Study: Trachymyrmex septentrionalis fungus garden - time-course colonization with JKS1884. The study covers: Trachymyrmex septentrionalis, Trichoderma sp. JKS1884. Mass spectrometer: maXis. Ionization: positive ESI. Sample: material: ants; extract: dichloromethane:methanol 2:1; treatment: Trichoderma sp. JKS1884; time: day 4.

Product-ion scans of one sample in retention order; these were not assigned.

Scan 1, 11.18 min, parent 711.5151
643.528 ... 100, 644.529 ... 50, 645.529 ... 11,
467.511 ... 6, 495.254 ... 4, 339.293 ... 4,
149.135 ... 4, 608.407 ... 4

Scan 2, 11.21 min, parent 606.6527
606.654 ... 100, 352.391 ... 9, 296.328 ... 9,
323.326 ... 9, 267.267 ... 5, 604.635 ... 4,
282.314 ... 3, 268.268 ... 3, 284.333 ... 3,
590.655 ... 3, 352.357 ... 3, 354.362 ... 2,
284.293 ... 2, 340.393 ... 2, 356.386 ... 2,
341.343 ... 1, 338.376 ... 1, 591.621 ... 1,
300.326 ... 1, 353.395 ... 1, 270.319 ... 1,
298.314 ... 1

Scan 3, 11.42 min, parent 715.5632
433.306 ... 100, 715.559 ... 38, 434.314 ... 26,
577.511 ... 6, 135.120 ... 5, 698.529 ... 4,
351.188 ... 4, 390.335 ... 4, 432.228 ... 4,
158.110 ... 3, 435.325 ... 3, 257.092 ... 3,
405.271 ... 3, 712.529 ... 3

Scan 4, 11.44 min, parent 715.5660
433.305 ... 100, 715.562 ... 37, 434.309 ... 27,
697.539 ... 7, 577.540 ... 6, 622.070 ... 5,
184.075 ... 4, 111.129 ... 4, 111.048 ... 3,
713.564 ... 3, 463.373 ... 3, 575.513 ... 3,
526.326 ... 3, 265.253 ... 3

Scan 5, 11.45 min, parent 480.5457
480.547 ... 100, 328.356 ... 10, 356.388 ... 6,
256.300 ... 4, 228.236 ... 3, 256.265 ... 3,
228.270 ... 3, 329.359 ... 3, 478.547 ... 3,
284.292 ... 2, 296.345 ... 2, 354.373 ... 2,
200.200 ... 2, 357.384 ... 1, 229.235 ... 1,
478.500 ... 1, 144.088 ... 1, 257.298 ... 1,
285.329 ... 1, 200.250 ... 1, 284.324 ... 1,
338.360 ... 1

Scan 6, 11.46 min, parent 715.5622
433.306 ... 100, 715.563 ... 34, 434.312 ... 14,
577.524 ... 5, 190.049 ... 4, 435.315 ... 3

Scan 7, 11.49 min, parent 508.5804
508.580 ... 100, 356.388 ... 32, 357.392 ... 5,
338.377 ... 3, 256.299 ... 3, 284.332 ... 3

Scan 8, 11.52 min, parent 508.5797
508.579 ... 100, 356.387 ... 31, 357.390 ... 6,
338.376 ... 3, 256.301 ... 2, 284.331 ... 2

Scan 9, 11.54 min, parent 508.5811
508.580 ... 100, 356.387 ... 32, 357.391 ... 6,
256.299 ... 3, 338.379 ... 3, 284.330 ... 3

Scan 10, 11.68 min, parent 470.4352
470.434 ... 100, 467.534 ... 7, 338.375 ... 5,
357.391 ... 5, 301.334 ... 4, 340.396 ... 4,
341.389 ... 4, 355.141 ... 4, 412.386 ... 4,
156.179 ... 4, 310.340 ... 3, 187.152 ... 3,
199.223 ... 3, 325.372 ... 3, 300.334 ... 3,
230.231 ... 3, 114.133 ... 3

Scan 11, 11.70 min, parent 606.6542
606.658 ... 100, 296.332 ... 16, 352.393 ... 15,
267.268 ... 11, 284.331 ... 9, 323.332 ... 8,
604.651 ... 7, 340.389 ... 6, 590.663 ... 6,
297.338 ... 4, 268.267 ... 3, 353.390 ... 3,
338.378 ... 3, 356.382 ... 3, 324.332 ... 3,
109.108 ... 3, 282.322 ... 3, 270.312 ... 3,
282.276 ... 2, 95.091 ... 2, 300.335 ... 2,
336.364 ... 2

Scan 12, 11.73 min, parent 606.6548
606.655 ... 100, 296.329 ... 12, 352.392 ... 12,
323.328 ... 8, 604.642 ... 8, 298.309 ... 5,
590.659 ... 4, 340.396 ... 4, 324.334 ... 3,
297.338 ... 3, 268.270 ... 3, 341.410 ... 2,
310.312 ... 2, 603.476 ... 2, 267.270 ... 2,
326.395 ... 2, 277.931 ... 2, 167.054 ... 2,
324.389 ... 2, 588.633 ... 2, 248.991 ... 2,
254.023 ... 2

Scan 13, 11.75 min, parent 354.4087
354.408 ... 100, 338.380 ... 3, 135.117 ... 3,
181.081 ... 2

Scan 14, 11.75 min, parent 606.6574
606.655 ... 100, 352.392 ... 14, 323.330 ... 10,
296.336 ... 10, 267.276 ... 9, 604.648 ... 6,
340.394 ... 5, 284.333 ... 5, 590.661 ... 5,
326.378 ... 4, 338.380 ... 3, 356.381 ... 3,
300.310 ... 3, 357.393 ... 2, 394.429 ... 2,
299.310 ... 2, 352.356 ... 2, 341.393 ... 2,
256.300 ... 2, 300.342 ... 2, 324.358 ... 2,
591.684 ... 2

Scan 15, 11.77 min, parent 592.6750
592.674 ... 100, 590.662 ... 4, 340.392 ... 2,
284.333 ... 1, 356.386 ... 1

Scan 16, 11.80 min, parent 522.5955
522.591 ... 100, 296.331 ... 19, 268.297 ... 15,
328.357 ... 14, 282.316 ... 8, 520.585 ... 7,
506.566 ... 5, 300.324 ... 5, 270.317 ... 4,
270.293 ... 4, 356.381 ... 4, 338.373 ... 4,
370.409 ... 4, 324.365 ... 4, 272.298 ... 3,
133.980 ... 2, 418.409 ... 2, 408.298 ... 2,
95.090 ... 2, 408.205 ... 2, 98.098 ... 2,
340.385 ... 2

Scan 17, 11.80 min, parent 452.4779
300.325 ... 100, 341.363 ... 29, 338.385 ... 20,
340.359 ... 19, 272.068 ... 17, 340.388 ... 17,
130.127 ... 17, 125.137 ... 16, 434.452 ... 15,
308.330 ... 15, 123.127 ... 15, 121.095 ... 14,
284.330 ... 14, 144.016 ... 13, 355.374 ... 13,
158.992 ... 13, 324.338 ... 13, 382.390 ... 13,
216.231 ... 12, 390.267 ... 12, 319.798 ... 12,
419.425 ... 12

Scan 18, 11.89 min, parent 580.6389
578.638 ... 100, 580.637 ... 95, 300.323 ... 57,
324.364 ... 29, 268.304 ... 25, 295.294 ... 18,
296.334 ... 16, 352.385 ... 13, 284.335 ... 13,
301.331 ... 10, 562.624 ... 10, 578.507 ... 7,
282.315 ... 7, 297.327 ... 7, 325.359 ... 6,
577.649 ... 6, 576.804 ... 6, 267.272 ... 6,
265.105 ... 6, 469.082 ... 6, 298.304 ... 5,
445.423 ... 5

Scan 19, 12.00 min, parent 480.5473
480.548 ... 100, 328.357 ... 11, 356.386 ... 6,
257.301 ... 3, 244.260 ... 2, 311.343 ... 2,
228.274 ... 2, 310.348 ... 2, 256.292 ... 2,
478.509 ... 2, 311.132 ... 2, 253.140 ... 2,
300.344 ... 2, 408.415 ... 2, 422.448 ... 2,
347.141 ... 1, 258.030 ... 1, 208.056 ... 1,
351.182 ... 1, 268.300 ... 1, 226.246 ... 1,
295.146 ... 1

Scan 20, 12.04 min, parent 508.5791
508.579 ... 100, 356.388 ... 13, 284.330 ... 3,
256.298 ... 2, 357.388 ... 2, 338.377 ... 2,
506.559 ... 1

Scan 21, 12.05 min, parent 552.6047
550.624 ... 100, 552.603 ... 90, 296.332 ... 47,
267.264 ... 20, 356.389 ... 12, 300.325 ... 11,
284.333 ... 10, 298.342 ... 10, 297.335 ... 8,
270.318 ... 6, 534.594 ... 6, 268.278 ... 6,
549.614 ... 5, 282.306 ... 4, 268.261 ... 4,
272.292 ... 4, 283.316 ... 3, 243.292 ... 3,
240.192 ... 3, 535.619 ... 3, 535.593 ... 3

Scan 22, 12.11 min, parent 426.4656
338.376 ... 100, 356.387 ... 75, 424.486 ... 39,
426.468 ... 28, 357.392 ... 27, 272.295 ... 25,
339.381 ... 22, 340.388 ... 15, 300.324 ... 9,
212.234 ... 7, 268.300 ... 6, 273.295 ... 6,
254.286 ... 6, 382.434 ... 5, 296.333 ... 4,
255.297 ... 4, 328.360 ... 4, 282.315 ... 4,
310.344 ... 4, 184.203 ... 4, 324.361 ... 3,
115.128 ... 3

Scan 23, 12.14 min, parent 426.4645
338.378 ... 100, 424.487 ... 80, 356.387 ... 79,
339.380 ... 34, 357.392 ... 27, 426.461 ... 23,
272.293 ... 23, 358.401 ... 15, 340.399 ... 13,
300.325 ... 10, 282.311 ... 9, 256.297 ... 8,
254.285 ... 8, 212.239 ... 7, 226.257 ... 6,
310.347 ... 6, 328.356 ... 6, 198.223 ... 5,
156.185 ... 5, 101.120 ... 4, 114.135 ... 4,
341.398 ... 4

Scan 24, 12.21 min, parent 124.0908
124.090 ... 100, 107.064 ... 19, 122.101 ... 4,
108.071 ... 3, 121.077 ... 3, 106.071 ... 3

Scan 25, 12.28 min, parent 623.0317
623.030 ... 100, 540.006 ... 79, 477.990 ... 38,
558.014 ... 35, 475.993 ... 20, 393.970 ... 17,
541.015 ... 17, 455.986 ... 16, 351.960 ... 15,
415.971 ... 14, 413.977 ... 14, 331.953 ... 12,
289.941 ... 9, 226.954 ... 9, 216.923 ... 8,
269.938 ... 8, 311.949 ... 7, 478.987 ... 7,
287.949 ... 6, 291.935 ... 5, 247.934 ... 5,
391.973 ... 5

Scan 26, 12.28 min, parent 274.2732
274.272 ... 100, 256.262 ... 26, 106.090 ... 14,
230.247 ... 12, 257.269 ... 12, 148.089 ... 11,
150.111 ... 9, 107.071 ... 8, 233.121 ... 8,
107.093 ... 8, 147.043 ... 8, 151.069 ... 7,
230.143 ... 7, 212.241 ... 7, 255.242 ... 7,
149.080 ... 7, 102.095 ... 6, 134.066 ... 6,
240.912 ... 6, 176.104 ... 6, 254.250 ... 6,
129.076 ... 6

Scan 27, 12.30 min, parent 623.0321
623.031 ... 100, 540.006 ... 85, 477.990 ... 40,
558.016 ... 31, 393.971 ... 28, 475.994 ... 22,
455.987 ... 22, 415.973 ... 18, 413.977 ... 15,
331.955 ... 13, 541.006 ... 11, 351.959 ... 11,
478.984 ... 7, 457.986 ... 7, 373.965 ... 6,
226.953 ... 6, 333.951 ... 6, 494.003 ... 6,
289.945 ... 6, 168.005 ... 5, 269.936 ... 5,
204.973 ... 5

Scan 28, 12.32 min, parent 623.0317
623.034 ... 100, 540.005 ... 95, 477.989 ... 41,
558.018 ... 34, 455.989 ... 23, 393.971 ... 19,
413.975 ... 18, 475.995 ... 16, 331.955 ... 14,
415.972 ... 12, 541.016 ... 9, 289.941 ... 7,
353.959 ... 7, 351.964 ... 7, 457.985 ... 6,
269.937 ... 6, 287.949 ... 6, 125.996 ... 5,
291.932 ... 4, 395.970 ... 4, 373.964 ... 4,
309.951 ... 4

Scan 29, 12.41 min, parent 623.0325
540.006 ... 100, 623.032 ... 96, 477.990 ... 38,
558.016 ... 32, 393.970 ... 21, 475.993 ... 19,
455.987 ... 17, 413.976 ... 15, 415.974 ... 12,
331.952 ... 10, 541.009 ... 9, 351.960 ... 8,
289.943 ... 7, 457.985 ... 6, 395.968 ... 5,
353.953 ... 4, 311.948 ... 4, 329.958 ... 4,
373.963 ... 4, 290.931 ... 4, 559.017 ... 4,
349.964 ... 4

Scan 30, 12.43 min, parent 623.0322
540.006 ... 100, 623.033 ... 90, 477.989 ... 39,
558.017 ... 33, 393.970 ... 24, 455.987 ... 23,
475.993 ... 21, 415.972 ... 16, 413.976 ... 14,
331.954 ... 13, 541.009 ... 12, 289.942 ... 8,
351.961 ... 7, 457.982 ... 7, 353.953 ... 6,
478.986 ... 5, 291.938 ... 5, 333.950 ... 4,
287.950 ... 4, 329.958 ... 4, 602.024 ... 4,
269.935 ... 4
